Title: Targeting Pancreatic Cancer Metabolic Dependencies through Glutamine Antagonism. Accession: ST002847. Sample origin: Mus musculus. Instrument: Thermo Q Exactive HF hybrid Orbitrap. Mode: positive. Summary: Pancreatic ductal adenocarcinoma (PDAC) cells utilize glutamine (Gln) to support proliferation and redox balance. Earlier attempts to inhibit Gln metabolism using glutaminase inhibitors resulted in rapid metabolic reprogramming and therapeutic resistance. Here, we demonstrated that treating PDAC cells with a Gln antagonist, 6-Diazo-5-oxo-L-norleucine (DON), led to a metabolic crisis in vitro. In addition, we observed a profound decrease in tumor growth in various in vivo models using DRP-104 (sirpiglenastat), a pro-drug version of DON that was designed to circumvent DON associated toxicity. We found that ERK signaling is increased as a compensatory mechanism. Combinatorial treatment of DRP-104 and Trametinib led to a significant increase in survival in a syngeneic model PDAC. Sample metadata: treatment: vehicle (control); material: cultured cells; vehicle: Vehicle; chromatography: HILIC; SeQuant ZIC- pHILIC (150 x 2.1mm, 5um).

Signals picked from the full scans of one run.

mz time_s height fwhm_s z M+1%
170.0922 281 5.3e4 12 - -
285.3335 281 3.7e4 16 - -
263.1387 281 3.0e4 11 - -
817.6483 283 9.0e4 171 - -
487.9259 283 5.9e4 12 - -
172.0967 283 5.4e4 20 - -
151.0605 283 3.7e4 50 - -
140.0105 283 3.7e4 47 - -
167.9934 283 3.2e4 28 - -
121.9803 284 1.6e5 9 - -
152.0496 284 1.0e5 28 - -
148.0425 284 6.3e4 32 - -
237.9107 284 6.2e4 73 - -
69.0454 284 5.0e4 12 - -
249.1845 284 4.0e4 167 - -
121.9367 284 3.4e4 11 - -
142.1225 285 5.2e4 25 - -
352.3200 285 3.9e4 82 - -
705.5875 287 6.7e4 9 - -
280.2628 287 5.8e4 116 - -
213.0946 288 1.5e5 16 - -
170.1174 290 9.0e4 37 - -
78.0688 290 6.9e4 13 - -
242.2838 290 3.5e4 51 - -
223.1074 291 9.4e4 36 - -
78.0575 291 9.3e4 11 - -
244.1328 291 3.4e4 68 - -
78.0806 292 8.7e4 15 - -
121.9604 292 7.9e4 13 - -
353.2062 292 4.1e4 112 - -
126.0661 292 3.8e4 23 - -
124.1120 292 3.1e4 28 - -
121.9835 294 1.2e5 20 - -
148.0966 294 1.2e5 19 - -
120.0808 294 5.5e4 35 - -
193.1082 294 5.4e4 22 - -
179.0412 294 3.6e4 29 - -
211.3665 294 3.5e4 24 - -
212.8273 294 3.4e4 12 - -
121.9656 294 3.4e4 27 - -
263.1386 294 3.4e4 26 - -
130.0862 295 2.2e5 20 - -
121.9859 295 1.3e5 5 - -
122.0078 295 9.6e4 5 - -
78.0822 295 9.0e4 6 - -
78.0705 295 8.2e4 5 - -
84.0449 295 6.4e4 34 - -
122.0276 295 3.3e4 34 - -
203.1387 296 1.0e5 45 - -
279.1585 296 4.0e4 116 - -
115.0254 296 3.4e4 32 - -
78.0810 297 1.0e5 8 - -
487.9443 297 7.0e4 13 - -
133.0358 297 5.9e4 24 - -
233.1492 297 5.3e4 38 - -
78.0464 297 4.0e4 35 - -
335.1297 297 3.3e4 19 - -
122.0055 299 9.1e4 8 - -
78.0693 299 9.0e4 11 - -
121.9604 299 7.9e4 9 - -
182.0402 299 6.0e4 32 - -
326.2067 299 3.7e4 67 - -
746.5684 300 2.3e5 76 - -
253.1177 300 5.3e4 46 - -
186.2214 300 3.7e4 36 - -
147.0550 300 3.4e4 28 - -
78.0584 303 9.8e4 18 - -
366.2099 303 3.2e4 27 - -
181.0481 303 3.0e4 6 - -
284.3304 304 1.6e5 127 - -
202.1798 304 1.0e5 35 - -
121.9624 304 8.4e4 11 - -
214.2522 304 6.4e4 110 - -
257.1644 304 3.7e4 67 - -
278.2474 304 3.3e4 35 - -
212.2065 304 3.3e4 60 - -
122.0090 304 3.2e4 24 - -
206.0244 306 9.2e4 107 - -
515.4114 306 4.0e4 47 - -
331.0013 306 3.9e4 47 - -
357.3467 306 3.8e4 68 - -
78.0924 306 3.8e4 15 - -
582.5530 306 3.1e4 10 - -
180.1016 306 3.0e4 62 - -
121.9845 309 1.3e5 6 - -
226.1796 309 1.0e5 186 - -
124.0757 309 3.7e4 28 - -
212.1503 310 1.0e5 14 - -
122.0061 310 7.7e4 9 - -
78.0814 310 7.5e4 12 - -
398.2025 310 6.6e4 41 - -
195.1225 310 4.5e4 110 - -
106.0865 310 4.4e4 24 - -
122.0430 311 6.1e4 22 - -
212.0379 312 1.0e5 20 - -
121.9611 312 8.4e4 12 - -
146.0268 312 5.6e4 29 - -
275.0809 312 5.0e4 28 - -
134.0811 312 5.0e4 16 - -
137.0456 312 3.9e4 36 - -
78.0599 312 3.7e4 7 - -
134.0599 314 1.1e5 19 - -
121.9825 315 1.3e5 7 - -
93.0451 315 5.7e4 20 - -
272.0775 315 4.3e4 28 - -
150.0339 315 3.8e4 27 - -
122.0043 317 9.6e4 15 - -
78.0683 317 8.5e4 16 - -
487.9293 317 6.5e4 9 - -
78.0795 318 9.4e4 10 - -
78.0686 318 8.8e4 13 - -
121.9586 318 7.9e4 10 - -
143.1541 318 5.5e4 50 - -
211.9840 318 3.9e4 11 - -
214.1011 319 3.5e4 11 - -
78.0573 321 8.3e4 34 - -
124.0394 322 1.3e5 26 - -
78.0680 322 6.2e4 8 - -
209.1019 322 3.0e4 33 - -
170.0961 322 3.0e4 68 - -
242.2221 323 1.1e5 81 1 19
78.0800 323 9.0e4 13 - -
788.6678 323 8.2e4 200 - -
705.5887 323 7.9e4 44 - -
116.0707 323 7.6e4 39 - -
286.3097 323 3.8e4 121 - -
336.1797 323 3.5e4 49 - -
183.1014 325 1.4e5 31 - -
121.9830 325 1.2e5 7 - -
121.9602 325 9.7e4 15 - -
78.0695 325 5.8e4 9 - -
256.2992 325 5.0e4 116 - -
122.0266 325 3.9e4 19 - -
640.5851 325 3.8e4 85 - -
731.6043 325 3.2e4 90 - -
78.0584 326 5.9e4 7 - -
487.9448 326 5.6e4 5 - -
214.1796 326 4.1e4 109 - -
78.0918 326 4.0e4 17 - -
78.0610 326 3.1e4 27 - -
140.1432 327 5.6e4 31 - -
370.3539 327 5.1e4 108 - -
138.0661 327 3.1e4 27 - -
818.6530 327 3.0e4 12 - -
213.0949 329 2.1e5 48 - -
78.0683 329 8.3e4 7 - -
152.0817 329 5.8e4 17 - -
232.1539 330 1.0e5 29 - -
121.9836 330 1.0e5 11 - -
78.0809 330 8.3e4 12 - -
78.0585 330 6.7e4 12 - -
122.0027 331 8.0e4 16 - -
313.1748 333 7.7e4 137 - -
88.0761 334 9.8e4 17 - -
121.9604 334 9.5e4 8 - -
122.0038 334 8.2e4 13 - -
78.0694 334 7.8e4 12 - -
78.0907 335 3.6e4 9 - -
78.0458 335 3.4e4 29 - -
532.4376 337 6.8e4 184 - -
189.1232 338 1.5e5 36 - -
113.0347 338 1.2e5 16 - -
121.9802 338 1.0e5 7 - -
269.1601 338 9.3e4 39 - -
121.9579 338 8.0e4 5 - -
78.0556 338 5.2e4 8 - -
757.5547 338 3.2e4 88 - -
78.0795 339 6.9e4 7 - -
282.1904 339 4.5e4 27 - -
198.0549 339 3.7e4 25 - -
78.0568 341 8.4e4 5 - -
212.0635 341 3.3e4 9 - -
705.5888 342 6.9e4 13 - -
78.0451 342 3.2e4 15 - -
357.2122 342 3.0e4 39 - -
121.9825 343 1.2e5 12 - -
122.0048 343 8.9e4 5 - -
78.0801 343 8.2e4 6 - -
122.0053 346 8.7e4 12 - -
78.0806 346 6.7e4 8 - -
78.0922 346 3.6e4 10 - -
121.9837 347 1.2e5 8 - -
212.1496 347 1.2e5 18 - -
78.0695 347 8.8e4 6 - -
78.0583 347 8.4e4 6 - -
213.0943 348 2.0e5 6 - -
78.0810 348 9.0e4 6 - -
121.9612 348 8.0e4 12 - -
246.1183 348 3.1e4 19 - -
269.1005 349 6.7e4 21 - -
176.0948 349 5.7e4 22 - -
212.8271 349 4.7e4 14 - -
211.9841 349 3.8e4 20 - -
229.1181 349 3.0e4 23 - -
479.1902 351 1.6e5 23 1 18
121.9624 351 7.5e4 4 - -
318.1692 351 3.4e4 127 - -
225.1959 351 3.2e4 95 - -
88.0761 352 8.9e4 10 - -
705.5884 352 6.7e4 36 - -
